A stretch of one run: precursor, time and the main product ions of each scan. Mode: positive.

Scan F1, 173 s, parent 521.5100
216.753 51
344.744 46
357.934 47
386.814 53
391.948 45
413.347 43
419.033 49
442.837 45
451.138 40
451.486 54
496.047 40
496.525 66
498.491 46
498.995 68
500.484 48
507.499 100
519.011 43
519.178 40

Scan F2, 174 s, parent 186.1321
84.959 76
97.963 39
101.061 44
107.052 49
117.068 38
125.987 45
139.107 38
143.996 33
145.925 45
151.077 54
162.006 97
163.111 100
163.939 63
169.086 43
173.975 52
180.009 42
181.129 35
186.131 55

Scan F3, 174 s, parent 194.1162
133.969 33
135.043 78
136.966 38
148.981 45
152.957 50
153.954 55
156.011 51
170.986 61
171.082 82
180.015 50
188.971 59
194.119 100

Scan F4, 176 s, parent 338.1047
191.056 18
197.045 25
214.898 25
245.943 44
253.061 30
256.271 28
261.080 29
290.893 22
291.908 11
294.976 33
308.871 29
321.252 22
331.212 10
334.174 10
338.107 100

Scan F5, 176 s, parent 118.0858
97.993 17
118.086 100

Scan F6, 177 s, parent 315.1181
105.034 25
107.089 18
149.062 100
192.987 19
215.029 18
216.948 24
223.991 31
229.071 22
233.075 25
235.933 21
243.018 30
249.067 21
252.031 20
272.978 26
281.241 22
285.081 23
297.199 19
299.149 28

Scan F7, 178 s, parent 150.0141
97.965 42
101.956 5
122.017 48
132.009 49
137.059 62
138.831 10
139.039 38
140.028 49
140.174 16
150.011 100

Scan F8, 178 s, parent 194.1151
84.964 41
97.100 52
123.034 20
131.065 56
133.080 49
135.039 100
135.967 39
138.054 16
142.967 36
144.017 34
164.947 39
171.965 59
173.064 47
183.009 52

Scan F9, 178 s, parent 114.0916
97.078 34
114.091 100

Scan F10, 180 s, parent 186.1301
89.032 40
97.993 55
101.992 36
102.972 52
116.967 37
125.985 51
126.098 45
126.990 45
127.097 89
143.993 36
146.026 75
146.839 38
146.959 54
161.961 43
162.003 82
163.117 100
165.100 37
181.129 45

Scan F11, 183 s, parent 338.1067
131.002 55
154.995 77
164.111 95
182.008 46
211.014 48
223.085 78
243.034 78
253.083 44
263.056 71
275.952 35
279.122 100
286.109 17
295.192 50
297.107 35
300.816 15
311.185 46
313.205 61
332.277 45

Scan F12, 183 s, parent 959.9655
154.095 24
413.263 29
423.014 36
433.029 26
482.007 34
549.681 26
601.013 28
663.336 32
689.511 26
724.537 25
730.435 29
745.058 27
750.813 27
832.697 34
868.976 31
941.000 32
943.415 28
959.957 100

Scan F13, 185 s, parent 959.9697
119.099 39
163.030 43
185.072 48
442.469 42
463.140 45
559.756 46
598.835 42
623.390 50
626.173 42
755.853 41
773.692 48
790.900 46
796.254 42
831.641 40
859.379 51
950.442 51
957.956 61
959.958 100

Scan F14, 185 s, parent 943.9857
303.954 34
336.996 21
469.881 25
472.068 22
544.324 29
594.063 27
610.857 20
696.915 20
729.069 22
739.174 22
837.752 26
854.578 42
887.230 21
887.982 26
906.686 31
941.009 31
943.976 100
943.992 43

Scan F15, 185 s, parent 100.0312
79.020 30
88.022 100
89.571 9

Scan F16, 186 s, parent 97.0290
86.008 100
87.008 76

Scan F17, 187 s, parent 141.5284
82.026 100
97.967 86
112.973 59
113.962 38
124.072 46
140.018 82

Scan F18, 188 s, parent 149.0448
105.032 100
131.996 54

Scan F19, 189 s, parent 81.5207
79.016 100

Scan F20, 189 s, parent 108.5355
87.002 93
88.020 55
96.008 69
97.029 100
98.985 61
107.026 9

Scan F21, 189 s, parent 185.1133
84.955 28
99.965 19
123.078 19
125.162 11
127.097 12
128.097 8
142.912 9
143.999 35
144.997 18
145.102 15
145.934 21
162.011 12
163.111 55
163.943 8
177.019 22
180.016 15
181.130 21
185.114 100

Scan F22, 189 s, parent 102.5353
79.019 35
87.940 12
87.988 10
88.022 100
91.025 12
91.082 3
97.028 38
97.135 6
99.027 10
100.028 9

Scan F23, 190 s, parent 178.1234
92.054 26
117.000 32
135.085 38
150.009 34
151.021 34
160.991 43
163.134 21
178.120 100

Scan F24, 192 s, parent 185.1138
78.985 16
83.020 14
89.043 15
111.078 12
117.989 12
125.031 14
143.997 29
144.160 14
145.094 19
149.989 15
160.971 21
162.005 32
163.113 75
169.091 14
180.024 16
181.129 27
182.131 13
185.116 100

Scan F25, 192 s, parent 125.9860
84.960 100
85.006 23
116.967 32

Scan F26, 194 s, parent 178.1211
97.991 33
119.049 34
162.067 38
169.029 41
175.115 47
178.122 100

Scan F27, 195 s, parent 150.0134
90.974 36
106.026 55
122.063 15
127.001 42
128.011 76
131.002 41
132.002 46
150.016 100

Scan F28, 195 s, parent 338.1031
90.065 62
117.997 46
133.085 47
151.094 44
158.987 58
166.870 42
181.030 47
221.132 68
238.042 44
273.892 67
281.094 44
287.149 42
297.063 46
304.159 58
311.190 42
313.187 46
313.215 100
338.108 91

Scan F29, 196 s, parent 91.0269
79.015 26
79.073 32
88.024 100

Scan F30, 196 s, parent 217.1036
88.955 40
116.111 40
123.091 41
139.976 35
140.992 42
147.927 51
152.972 20
163.020 12
163.046 14
177.009 51
187.991 41
194.984 46
195.036 52
202.019 69
211.190 59
217.101 100

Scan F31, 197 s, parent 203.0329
99.114 36
115.041 17
119.964 37
134.098 11
139.077 25
141.093 25
143.997 97
162.006 37
162.858 28
170.116 63
178.979 43
180.015 100
190.968 61
195.876 50

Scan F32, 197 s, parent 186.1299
84.959 22
117.935 20
121.075 25
123.085 27
128.101 23
143.994 26
146.112 21
161.160 25
161.966 23
162.008 22
162.075 22
163.113 100
174.020 29
177.023 22
180.021 37
181.120 24
182.080 19
182.120 21

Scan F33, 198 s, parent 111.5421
81.013 29
88.025 100
97.033 46
97.110 10
98.017 25
98.983 29
99.016 26
100.034 47
107.007 15
107.030 39
107.147 13
110.035 28

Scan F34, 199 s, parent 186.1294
84.955 59
99.064 100
126.970 49
127.102 39
131.971 46
143.996 41
145.101 42
145.927 50
155.978 72
161.094 46
162.009 47
163.015 36
163.115 88
164.060 55
177.965 42
181.132 42
181.955 41
186.128 86

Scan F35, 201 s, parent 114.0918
107.174 41
114.091 100

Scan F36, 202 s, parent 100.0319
85.083 5
88.023 100
97.008 59
97.027 47
97.041 22
97.985 46

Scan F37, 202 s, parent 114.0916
76.527 3
98.531 25
102.505 8
114.094 100

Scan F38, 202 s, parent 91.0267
79.016 38
83.659 6
84.854 37
88.022 100

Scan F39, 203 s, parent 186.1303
82.103 19
84.962 17
97.047 19
104.891 17
125.988 16
127.094 19
153.065 18
157.966 18
161.029 19
161.094 17
162.005 26
163.000 17
163.114 48
163.938 19
165.126 17
180.018 38
181.125 35
186.128 100

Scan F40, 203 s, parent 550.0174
143.114 72
151.048 66
202.004 65
214.901 69
330.962 78
337.107 69
337.935 57
383.755 61
395.467 100
476.028 81
493.359 70
510.509 75
519.004 83
520.982 57
526.977 82
531.979 59
537.897 98
538.496 59

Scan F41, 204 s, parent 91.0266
79.019 68
88.024 100

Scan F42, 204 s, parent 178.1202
88.013 94
93.070 88
97.060 60
119.051 90
147.039 61
148.082 75
150.006 57
151.111 95
158.016 58
158.962 75
159.022 84
161.044 88
164.213 49
166.060 100
166.078 93

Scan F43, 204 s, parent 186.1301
83.087 24
84.962 25
102.970 25
114.968 28
125.980 24
127.091 42
127.109 26
128.094 26
140.999 26
143.994 31
145.009 22
145.104 25
159.004 22
162.010 30
163.115 100
164.108 31
180.025 32
182.120 34

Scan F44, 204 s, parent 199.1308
111.080 24
111.115 25
131.036 33
133.974 30
152.959 22
163.147 4
176.000 24
180.995 19
182.923 24
184.003 27
184.030 22
187.068 39
193.056 22
199.127 100

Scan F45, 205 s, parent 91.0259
79.018 100
88.020 51

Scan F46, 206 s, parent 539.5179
105.034 22
287.196 16
332.892 25
395.476 49
403.496 16
442.481 30
445.002 18
451.505 18
474.936 19
480.471 24
498.498 100
498.990 24
499.047 26
507.992 18
509.983 20
510.531 27
517.485 17
519.010 22

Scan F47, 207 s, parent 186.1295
89.045 26
98.979 24
99.060 27
106.067 23
127.091 25
127.984 33
143.997 22
148.033 24
161.903 22
161.968 24
162.008 30
163.117 100
163.147 26
163.940 24
164.067 25
176.031 32
181.121 73
186.127 30

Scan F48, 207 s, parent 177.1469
95.087 51
101.095 92
101.950 60
102.097 100
117.079 47
119.049 92
135.965 54
147.019 32
150.018 40
157.999 41
159.142 52
169.096 35
171.991 33
177.149 37

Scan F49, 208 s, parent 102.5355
79.018 89
80.023 16
88.024 100
88.106 7
91.025 20
97.031 43
100.031 19

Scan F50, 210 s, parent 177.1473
101.095 98
102.010 30
104.005 49
113.962 43
132.005 100
132.032 42
135.934 44
137.098 59
159.034 31
159.132 36
167.062 54

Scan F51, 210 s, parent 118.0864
95.127 11
115.028 17
118.084 100

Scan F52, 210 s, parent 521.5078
229.911 54
230.934 49
248.923 51
260.069 40
284.906 37
316.131 45
323.111 42
338.787 39
366.906 46
373.850 40
394.080 42
398.925 45
430.256 42
464.887 38
488.482 50
498.515 56
507.490 100
508.023 49

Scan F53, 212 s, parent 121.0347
80.983 68
88.020 90
89.013 15
96.992 88
97.025 92
102.034 85
109.023 100

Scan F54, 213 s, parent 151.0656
84.959 69
88.013 100
97.993 82
110.001 85
115.955 65
115.996 15
132.003 74
133.103 48
134.059 27
137.059 97
140.059 62
142.056 17
143.834 33
149.066 67
151.067 85

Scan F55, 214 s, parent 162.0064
85.999 67
97.987 72
100.011 56
114.862 77
125.979 62
127.095 72
129.034 64
131.047 67
133.861 100
137.066 64
143.996 31
144.013 35
146.832 43
149.037 69
151.066 52
159.092 19

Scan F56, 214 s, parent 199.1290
110.105 12
111.046 29
133.997 37
138.957 25
140.063 27
156.981 28
158.003 38
158.972 20
167.019 23
175.992 34
176.969 23
181.164 31
182.964 30
183.097 43
184.130 34
199.127 100

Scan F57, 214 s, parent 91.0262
79.019 28
79.216 6
88.022 100

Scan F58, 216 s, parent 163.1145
84.965 67
95.017 68
97.106 86
101.045 79
103.062 100
105.034 38
117.010 84
117.069 88
119.090 75
122.016 74
127.088 74
128.052 63
134.974 69
137.054 64
139.997 79
143.998 54
151.069 78
163.112 36

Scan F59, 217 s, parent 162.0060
109.019 97
116.965 81
117.997 87
125.091 88
125.984 55
127.091 65
128.020 85
135.044 72
137.047 96
143.107 57
143.967 25
143.994 93
151.072 100
162.009 99

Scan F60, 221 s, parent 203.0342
101.964 48
120.001 67
144.002 65
158.044 56
159.085 47
160.984 42
162.004 100
163.000 52
179.065 42
180.021 40
181.984 73
183.007 46
184.098 63
185.027 50
187.107 44
187.158 47
197.015 46
200.108 42

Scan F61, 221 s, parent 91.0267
76.517 51
79.020 79
79.593 18
88.023 100

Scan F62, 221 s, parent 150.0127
105.038 55
110.041 97
119.047 100
126.992 71
128.020 51
128.045 92
130.039 76
131.971 49
134.073 69
134.938 44
146.028 81
147.061 81

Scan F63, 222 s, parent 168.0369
84.963 46
115.045 45
125.988 49
126.993 69
139.018 45
143.996 53
144.980 37
145.011 50
151.005 100
151.104 34
152.982 51
162.002 82

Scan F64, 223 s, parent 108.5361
87.008 75
99.019 82
106.028 100

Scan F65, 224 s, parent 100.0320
79.016 45
88.020 100
97.027 42
97.127 15

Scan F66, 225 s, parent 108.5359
78.135 11
87.004 37
94.525 38
97.028 92
97.241 10
97.511 76
98.513 100
106.035 32
108.534 29

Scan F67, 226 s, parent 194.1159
87.040 83
99.959 72
135.051 100
135.074 46
144.997 64
154.127 84
160.097 71
171.009 77
175.041 48
176.018 97

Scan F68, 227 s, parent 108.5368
89.505 32
95.325 26
97.027 29
98.512 100
100.082 16
100.522 22
106.496 8

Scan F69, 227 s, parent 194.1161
80.893 68
96.998 71
97.997 80
109.957 70
111.932 9
134.972 58
135.042 70
136.097 25
149.056 32
154.844 42
162.987 83
168.113 61
172.978 77
182.024 100
187.999 96

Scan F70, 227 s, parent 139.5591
82.022 100
98.003 66
102.133 22
121.026 55

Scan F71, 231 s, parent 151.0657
88.016 67
95.015 100
110.041 82
122.039 31
123.054 75
128.029 36
129.120 80
132.982 22
140.054 68
147.031 84
149.066 88

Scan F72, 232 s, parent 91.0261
79.018 71
79.884 10
88.022 100

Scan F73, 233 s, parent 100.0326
88.024 100
90.524 20
97.029 48
98.027 33
98.520 34

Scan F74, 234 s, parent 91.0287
79.025 40
81.522 31
87.780 25
88.023 100
88.528 29
91.025 34

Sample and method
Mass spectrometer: maXis
Sample: run type: blank; method: C18 reverse phase, ESI positive, maXis Impact HD
Title: Forensic study, swabs of hands and objects, 80 volunteers.
Tags: Forensic, Objects, Human habitat, Hands, Skin, Swab
Accession: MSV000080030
